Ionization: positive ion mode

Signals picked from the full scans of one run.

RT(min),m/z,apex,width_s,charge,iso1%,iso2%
15.87,548.528,3.1e1,3,-,-,-
15.87,623.646,2.2e1,7,-,-,-
15.87,615.565,1.6e1,4,-,-,-
15.87,754.707,4.1e0,5,-,-,-
15.88,620.617,3.5e1,3,-,-,-
15.88,510.505,2.5e1,6,-,-,-
15.88,679.700,1.2e1,4,-,-,-
15.88,286.923,9.4e0,4,-,-,-
15.89,538.542,4.1e1,5,-,-,-
15.89,690.696,2.4e1,12,-,-,-
15.89,520.495,2.0e1,6,-,-,-
15.89,707.716,1.6e1,7,-,-,-
15.90,142.997,1.8e1,3,-,-,-
15.90,656.614,1.6e1,7,-,-,-
15.91,596.601,3.4e1,3,-,-,-
15.91,583.622,1.6e1,5,-,-,-
15.91,683.623,1.2e1,6,-,-,-
15.91,602.569,3.6e1,2,-,-,-
15.91,593.597,3.1e1,3,-,-,-
15.91,413.274,1.5e1,5,-,-,-
15.92,676.663,2.7e1,4,-,-,-
15.92,649.656,2.7e1,3,-,-,-
15.92,525.532,1.5e1,4,-,-,-
15.92,185.121,5.1e0,4,-,-,-
15.93,576.556,3.8e1,9,-,-,-
15.93,140.998,3.5e1,4,-,-,-
15.93,600.547,1.6e1,8,-,-,-
15.93,663.644,1.2e1,3,-,-,-
15.93,668.678,1.1e1,5,-,-,-
15.94,550.534,3.6e1,5,-,-,-
15.94,285.310,2.5e1,3,-,-,-
15.94,553.553,2.1e1,14,-,-,-
15.94,145.957,1.6e1,5,-,-,-
15.94,670.600,1.4e1,4,-,-,-
15.94,561.507,1.3e1,5,-,-,-
15.94,545.482,1.0e1,3,-,-,-
15.95,284.922,3.0e1,8,-,-,-
15.95,595.604,2.7e1,5,-,-,-
15.95,633.606,2.5e1,4,-,-,-
15.95,547.500,1.7e1,4,-,-,-
15.95,508.487,1.7e1,6,-,-,-
15.95,680.708,1.2e1,4,-,-,-
15.96,578.580,3.6e1,4,-,-,-
15.96,618.594,3.5e1,4,-,-,-
15.96,579.562,3.1e1,10,-,-,-
15.96,675.648,1.5e1,6,-,-,-
15.97,608.624,3.9e1,8,-,-,-
15.97,607.597,3.4e1,6,-,-,-
15.97,630.604,2.8e1,6,-,-,-
15.97,661.642,2.4e1,7,-,-,-
15.97,730.703,1.4e1,4,-,-,-
15.97,102.073,6.1e0,9,-,-,-
15.97,674.657,2.4e1,6,-,-,-
15.97,142.990,1.6e1,4,-,-,-
15.97,171.151,8.3e0,3,-,-,-
15.97,526.416,8.2e0,5,-,-,-
15.98,552.553,4.1e1,8,-,-,-
15.98,522.508,2.5e1,8,-,-,-
15.98,548.528,2.4e1,2,-,-,-
15.98,103.959,2.2e1,18,-,-,-
15.98,625.668,1.2e1,5,-,-,-
15.98,112.084,1.2e1,6,-,-,-
15.99,660.653,2.9e1,5,-,-,-
15.99,589.559,2.6e1,10,-,-,-
15.99,102.131,2.2e1,10,-,-,-
15.99,520.501,1.9e1,3,-,-,-
15.99,603.579,1.8e1,9,-,-,-
15.99,554.449,1.3e1,3,-,-,-
15.99,138.984,7.3e0,7,-,-,-
16.00,582.600,3.4e1,11,-,-,-
16.00,631.591,2.2e1,3,-,-,-
16.00,525.519,1.7e1,4,-,-,-
16.00,339.347,1.6e1,9,-,-,-
16.00,100.959,7.1e0,4,-,-,-
16.01,634.633,3.2e1,3,-,-,-
16.01,182.969,3.2e1,9,-,-,-
16.01,546.495,1.7e1,4,-,-,-
16.01,619.617,1.7e1,6,-,-,-
16.01,384.355,1.6e1,5,-,-,-
16.01,142.995,1.5e1,9,-,-,-
16.01,949.224,6.1e0,6,-,-,-
16.01,713.711,6.1e0,4,-,-,-
16.02,664.682,2.6e1,3,-,-,-
16.02,656.623,2.3e1,4,-,-,-
16.02,686.668,2.0e1,4,-,-,-
16.02,610.620,3.8e1,6,-,-,-
16.02,146.987,3.2e1,7,-,-,-
16.02,691.702,1.3e1,3,-,-,-
16.03,605.579,3.1e1,14,-,-,-
16.03,540.558,3.1e1,6,-,-,-
16.03,627.561,1.6e1,4,-,-,-
16.03,124.965,5.2e0,6,-,-,-
16.04,564.558,3.9e1,7,-,-,-
16.04,632.620,3.4e1,7,-,-,-
16.04,548.517,3.1e1,6,-,-,-
16.04,593.587,3.1e1,7,-,-,-
16.04,112.519,2.4e1,12,-,-,-
16.04,551.547,2.3e1,12,-,-,-
16.04,508.512,1.7e1,3,-,-,-
16.04,102.093,8.1e0,5,-,-,-
